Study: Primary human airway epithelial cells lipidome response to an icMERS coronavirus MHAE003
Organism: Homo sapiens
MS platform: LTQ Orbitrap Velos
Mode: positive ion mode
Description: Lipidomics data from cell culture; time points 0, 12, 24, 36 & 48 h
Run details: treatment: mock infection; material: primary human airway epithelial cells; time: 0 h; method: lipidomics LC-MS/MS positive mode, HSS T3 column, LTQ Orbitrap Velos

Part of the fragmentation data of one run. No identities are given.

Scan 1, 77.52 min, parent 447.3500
<peaks>
> 141.0547 ... 487
> 149.1074 ... 81
> 289.2592 ... 1000
> 307.2571 ... 267
> 387.3236 ... 69
> 389.3007 ... 67
> 430.4201 ... 128
> 431.2631 ... 293
</peaks>

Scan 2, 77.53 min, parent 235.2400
<peaks>
> 118.1441 ... 1000
> 132.1714 ... 67
> 138.1572 ... 152
> 178.2148 ... 163
> 193.1148 ... 127
</peaks>

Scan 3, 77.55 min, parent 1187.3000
<peaks>
> 541.7053 ... 156
> 581.7026 ... 60
> 584.8889 ... 114
> 625.8020 ... 91
> 631.5049 ... 119
> 789.2196 ... 67
> 1002.4348 ... 58
> 1023.9973 ... 79
> 1051.7013 ... 61
> 1064.5143 ... 65
> 1090.6302 ... 82
> 1102.2878 ... 139
> 1108.5330 ... 81
> 1127.4000 ... 343
> 1128.1667 ... 74
> 1129.3392 ... 125
> 1130.5753 ... 114
> 1132.5499 ... 175
> 1133.5021 ... 97
> 1144.5355 ... 91
> 1169.6267 ... 1000
> 1170.8390 ... 61
</peaks>

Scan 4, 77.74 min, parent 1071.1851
<peaks>
> 568.6969 ... 75
> 744.8143 ... 64
> 770.7025 ... 83
> 782.8468 ... 62
> 832.3826 ... 83
> 852.7651 ... 65
> 923.7418 ... 131
> 930.2523 ... 94
> 957.5315 ... 70
> 983.5059 ... 60
> 984.5609 ... 85
> 986.4730 ... 193
> 1011.1786 ... 90
> 1012.7800 ... 233
> 1015.1469 ... 61
> 1018.6425 ... 67
> 1028.9841 ... 73
> 1035.6145 ... 107
> 1036.4905 ... 122
> 1052.5283 ... 183
> 1053.3601 ... 581
> 1054.4211 ... 1000
</peaks>

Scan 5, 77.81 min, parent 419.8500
<peaks>
> 123.0875 ... 46
> 196.8922 ... 69
> 237.2109 ... 49
> 272.8541 ... 51
> 273.8771 ... 87
> 275.2740 ... 1000
> 276.2341 ... 163
> 289.1882 ... 64
> 293.3477 ... 229
> 294.2855 ... 84
> 319.3973 ... 83
> 326.8046 ... 53
> 332.3847 ... 80
> 360.7364 ... 124
> 361.3419 ... 160
> 362.3056 ... 126
> 363.3985 ... 60
> 374.2548 ... 60
> 377.3768 ... 135
> 383.7599 ... 70
> 402.4954 ... 572
> 403.3904 ... 378
</peaks>

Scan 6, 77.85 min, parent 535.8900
<peaks>
> 281.1923 ... 164
> 477.0362 ... 49
> 503.2765 ... 318
> 517.6828 ... 79
> 519.2671 ... 1000
</peaks>

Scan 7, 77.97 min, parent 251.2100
<peaks>
> 139.1803 ... 128
> 154.1534 ... 1000
> 205.2523 ... 55
> 234.2809 ... 186
</peaks>

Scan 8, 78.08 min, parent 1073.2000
<peaks>
> 357.1847 ... 59
> 471.4445 ... 66
> 716.9944 ... 62
> 724.8558 ... 72
> 772.8625 ... 61
> 789.1212 ... 65
> 896.4034 ... 67
> 899.9408 ... 137
> 932.2310 ... 69
> 953.0532 ... 72
> 954.9562 ... 101
> 985.3812 ... 88
> 988.3197 ... 180
> 990.0522 ... 71
> 1012.5706 ... 106
> 1013.2892 ... 202
> 1016.1952 ... 68
> 1028.7186 ... 99
> 1029.6198 ... 98
> 1055.2024 ... 567
> 1056.3689 ... 1000
> 1057.3267 ... 137
</peaks>

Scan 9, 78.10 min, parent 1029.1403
<peaks>
> 367.2833 ... 56
> 453.3120 ... 61
> 581.6711 ... 59
> 782.5759 ... 63
> 795.9578 ... 96
> 822.6096 ... 99
> 940.9474 ... 76
> 944.0924 ... 106
> 944.9531 ... 195
> 949.0854 ... 70
> 965.7874 ... 71
> 969.1722 ... 179
> 970.0360 ... 376
> 971.0786 ... 186
> 983.1245 ... 86
> 986.0988 ... 59
> 987.6373 ... 56
> 988.4045 ... 83
> 999.0967 ... 148
> 1009.7035 ... 75
> 1011.2850 ... 1000
> 1012.4227 ... 697
</peaks>

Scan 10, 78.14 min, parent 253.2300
<peaks>
> 138.1718 ... 398
> 155.1487 ... 43
> 180.2225 ... 423
> 181.2182 ... 1000
> 182.0151 ... 51
> 195.1392 ... 75
> 211.0428 ... 83
> 236.2790 ... 372
</peaks>

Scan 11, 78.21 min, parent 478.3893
<peaks>
> 249.2155 ... 104
> 251.1889 ... 116
> 278.3014 ... 129
> 357.4125 ... 99
> 361.2262 ... 159
> 377.2902 ... 139
> 379.4268 ... 109
> 393.3036 ... 548
> 394.3047 ... 309
> 405.7572 ... 217
> 415.4921 ... 274
> 417.7061 ... 125
> 418.4807 ... 542
> 419.4739 ... 332
> 420.3206 ... 649
> 421.3716 ... 228
> 422.3397 ... 166
> 436.5223 ... 435
> 437.3558 ... 133
> 443.2178 ... 170
> 461.5348 ... 1000
> 462.3944 ... 120
</peaks>

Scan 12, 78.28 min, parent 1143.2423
<peaks>
> 471.2095 ... 155
> 603.5833 ... 161
> 750.2638 ... 283
> 781.8877 ... 176
> 803.1240 ... 289
> 808.9513 ... 240
> 809.9569 ... 386
> 814.9044 ... 198
> 860.7983 ... 247
> 906.1891 ... 208
> 949.2036 ... 216
> 1013.9668 ... 332
> 1024.1466 ... 188
> 1026.4296 ... 217
> 1067.5094 ... 167
> 1083.4036 ... 838
> 1091.1647 ... 311
> 1100.0264 ... 161
> 1105.5027 ... 165
> 1113.2916 ... 596
> 1125.6344 ... 471
> 1126.6803 ... 1000
</peaks>
